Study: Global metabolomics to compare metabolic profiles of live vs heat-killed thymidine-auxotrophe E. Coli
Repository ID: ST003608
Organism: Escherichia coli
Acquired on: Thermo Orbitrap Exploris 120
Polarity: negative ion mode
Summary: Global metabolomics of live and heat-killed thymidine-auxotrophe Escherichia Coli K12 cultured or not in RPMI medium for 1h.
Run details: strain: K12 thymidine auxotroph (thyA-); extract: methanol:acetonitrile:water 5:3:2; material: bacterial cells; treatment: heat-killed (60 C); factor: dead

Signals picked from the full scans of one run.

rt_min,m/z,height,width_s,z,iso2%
3.32,154.869,1.4e5,9,-,-
3.32,135.971,1.3e5,16,-,-
3.32,546.240,1.2e5,4,-,-
3.32,501.230,1.1e5,4,-,-
3.32,690.570,8.6e4,5,-,-
3.32,523.341,8.3e4,6,-,-
3.32,725.585,6.6e4,2,-,-
3.33,834.579,1.1e5,2,-,-
3.33,547.235,9.3e4,4,-,-
3.33,710.566,8.6e4,4,-,-
3.33,712.573,1.7e5,5,-,-
3.33,664.483,1.6e5,25,-,-
3.33,468.290,1.5e5,8,-,-
3.33,398.258,1.5e5,16,-,-
3.33,729.598,1.3e5,10,-,-
3.33,667.314,1.1e5,4,-,-
3.33,146.035,9.6e4,6,-,-
3.33,687.561,9.4e4,14,-,-
3.33,72.993,9.2e4,10,-,-
3.33,137.024,8.9e4,7,-,-
3.33,510.389,8.1e4,2,-,-
3.33,661.359,6.8e4,2,-,-
3.34,420.153,3.0e5,13,-,-
3.34,287.994,1.7e5,12,-,-
3.34,899.624,1.4e5,6,-,-
3.34,765.657,1.3e5,11,-,-
3.34,109.016,9.0e4,4,-,-
3.34,749.350,3.3e5,2,1,53
3.34,94.981,1.2e5,8,-,-
3.34,266.151,8.4e4,1,-,-
3.35,367.246,2.8e5,4,-,-
3.35,389.293,1.7e5,29,-,-
3.35,734.436,1.4e5,7,-,-
3.35,694.547,1.4e5,9,-,-
3.35,169.389,1.2e5,3,-,-
3.35,789.419,8.9e4,2,-,-
3.35,396.296,8.3e4,2,-,-
3.35,229.067,6.9e4,2,-,-
3.35,773.535,5.9e4,2,-,-
3.35,483.328,2.8e5,37,-,-
3.35,91.317,2.4e5,6,-,-
3.35,692.577,1.6e5,5,-,-
3.35,792.405,1.2e5,2,-,-
3.35,158.912,1.0e5,6,-,-
3.35,91.816,1.0e5,10,-,-
3.35,704.591,9.7e4,6,-,-
3.35,704.515,9.5e4,2,-,-
3.36,683.549,2.1e5,4,-,-
3.36,529.297,1.0e5,5,-,-
3.36,280.046,9.1e4,2,-,-
3.36,375.070,8.9e4,2,-,-
3.36,509.386,3.9e5,7,-,-
3.36,718.593,1.9e5,24,-,-
3.36,474.388,1.6e5,2,-,-
3.36,240.081,1.3e5,3,-,-
3.36,174.042,1.2e5,18,-,-
3.36,762.646,1.0e5,4,-,-
3.36,429.214,1.0e5,4,-,-
3.36,392.317,8.1e4,10,-,-
3.36,615.372,8.1e4,5,-,-
3.36,676.493,7.2e4,2,-,-
3.36,369.268,3.8e5,3,-,-
3.36,753.590,8.8e4,14,-,-
3.37,83.025,5.1e5,2,-,-
3.37,315.254,7.9e4,2,-,-
3.37,726.588,6.5e4,2,-,-
3.37,579.358,1.3e5,6,-,-
3.37,128.035,1.0e5,4,-,-
3.37,725.283,7.7e4,4,-,-
3.37,369.240,6.8e4,3,-,-
3.38,407.266,1.6e5,9,-,-
3.38,585.528,1.1e5,2,-,-
3.38,169.388,9.1e4,2,-,-
3.38,737.517,5.8e5,39,-,-
3.38,717.590,2.8e5,18,-,-
3.38,714.428,2.1e5,5,-,-
3.38,581.434,1.1e5,4,-,-
3.38,345.174,9.7e4,7,-,-
3.38,377.300,9.7e4,2,-,-
3.39,725.616,5.7e5,28,-,-
3.39,705.572,3.8e5,22,-,-
3.39,680.478,1.4e5,28,-,-
3.39,281.249,7.2e4,2,-,-
3.39,703.591,1.6e5,3,-,-
3.39,515.362,1.2e5,5,-,-
3.39,149.905,1.1e5,7,-,-
3.39,119.947,9.4e4,6,-,-
3.39,587.323,8.0e4,1,-,-
3.39,187.098,7.6e4,7,-,-
3.39,327.180,6.6e4,2,-,-
3.40,573.323,2.1e5,16,-,-
3.40,96.020,1.2e5,2,-,-
3.40,169.388,1.1e5,4,-,-
3.40,705.580,2.8e5,6,-,-
3.40,740.516,1.3e5,4,-,-
3.40,218.941,1.1e5,9,-,-
3.40,329.288,1.0e5,4,-,-
3.40,677.500,9.6e4,2,-,-
3.40,220.938,8.6e4,1,-,-
3.40,413.231,7.5e4,2,-,-
3.41,88.004,1.5e5,5,-,-
3.41,99.926,1.2e5,9,-,-
3.41,817.492,9.1e4,5,-,-
3.41,761.557,8.2e4,2,-,-
3.41,365.235,7.6e4,2,-,-
3.41,75.009,7.5e4,3,-,-
3.41,222.125,6.3e4,2,-,-
3.41,331.241,6.8e5,2,1,30
3.41,625.560,4.5e5,2,1,-
3.41,391.252,2.2e5,2,-,-
3.41,804.410,1.2e5,6,-,-
3.41,138.890,1.2e5,4,-,-
3.41,145.027,8.2e4,5,-,-
3.41,134.897,1.8e5,7,-,-
3.41,395.239,1.1e5,7,-,-
3.41,642.576,1.0e5,3,-,-
3.41,669.298,9.3e4,5,-,-
3.41,453.271,8.5e4,3,-,-
3.42,715.583,2.2e5,19,-,-
3.42,80.002,1.8e5,3,-,-
3.42,197.077,1.2e5,8,-,-
3.42,493.188,1.2e5,5,-,-
3.42,266.151,9.8e4,6,-,-
3.42,710.566,8.4e4,2,-,-
3.42,365.250,4.8e5,11,-,-
3.42,708.581,8.6e4,4,-,-
3.42,370.270,7.2e4,2,-,-
3.42,126.905,6.6e4,2,-,-
3.43,83.025,2.3e5,3,-,-
3.43,690.571,1.1e5,5,-,-
3.43,510.388,8.0e4,2,-,-
3.43,504.211,6.5e4,2,-,-
3.43,366.222,1.4e5,7,-,-
3.43,597.350,1.0e5,4,-,-
3.43,425.071,1.0e5,2,-,-
3.43,728.524,8.0e4,8,-,-
3.43,667.314,7.7e4,2,-,-
3.43,465.307,7.4e4,4,-,-
3.43,220.938,6.6e4,3,-,-
3.44,721.603,6.0e5,28,-,-
3.44,703.600,2.0e5,2,-,-
3.44,815.494,1.8e5,6,-,-
3.44,584.400,9.2e4,3,-,-
3.44,596.453,8.7e4,3,-,-
3.44,623.215,7.4e4,2,-,-
3.44,798.557,7.3e4,2,-,-
3.44,773.634,1.1e5,5,-,-
3.44,281.129,7.6e4,4,-,-
3.45,682.545,6.4e5,33,-,-
3.45,679.508,1.1e5,3,-,-
3.45,712.573,1.3e5,7,-,-
3.45,547.235,1.2e5,4,-,-
3.45,716.425,1.1e5,6,-,-
3.45,828.569,1.1e5,3,-,-
3.45,751.632,9.4e4,4,-,-
3.45,719.345,8.8e4,9,-,-
3.45,739.514,2.7e5,21,-,-
3.45,716.516,2.2e5,4,-,-
3.45,91.317,2.1e5,4,-,-
3.45,415.211,1.0e5,7,-,-
3.45,779.569,8.8e4,2,-,-
3.45,569.344,8.0e4,3,-,-
3.46,514.358,4.6e5,45,-,-
3.46,118.927,4.2e5,35,-,-
3.46,752.589,3.4e5,23,-,-
3.46,136.893,1.6e5,4,-,-
3.46,657.454,1.5e5,15,-,-
3.46,834.579,9.9e4,5,-,-
3.46,691.529,8.5e4,4,-,-
3.46,342.173,7.1e5,34,-,-
3.46,369.268,5.0e5,7,-,-
3.46,722.606,3.4e5,18,-,-
3.46,367.246,3.0e5,6,-,-
3.46,764.653,1.8e5,27,-,-
3.46,309.174,1.2e5,6,-,-
3.46,710.566,1.1e5,2,-,-
3.46,447.244,1.0e5,10,-,-
3.46,315.254,8.4e4,8,-,-
3.46,774.464,7.7e4,3,-,-
3.46,398.258,6.2e4,2,-,-
3.47,525.374,4.4e5,36,-,-
3.47,762.537,1.4e5,1,-,-
3.47,680.478,1.2e5,6,-,-
3.47,579.358,1.0e5,6,-,-
3.47,728.595,8.7e4,2,-,-
3.47,769.543,6.5e4,3,-,-
3.47,280.974,5.9e4,1,-,-
3.47,365.251,4.6e5,7,-,-
3.47,822.649,2.8e5,12,-,-
3.47,311.981,1.3e5,13,-,-
3.47,369.241,1.1e5,3,-,-
3.47,523.341,1.0e5,4,-,-
3.47,581.434,8.8e4,2,-,-
3.48,753.548,3.1e5,18,-,-
3.48,344.170,1.8e5,2,-,-
3.48,128.035,1.1e5,2,-,-
3.48,618.485,1.1e5,8,-,-
3.48,704.515,1.1e5,9,-,-
3.48,298.156,1.0e5,5,-,-
3.48,355.029,1.0e5,2,-,-
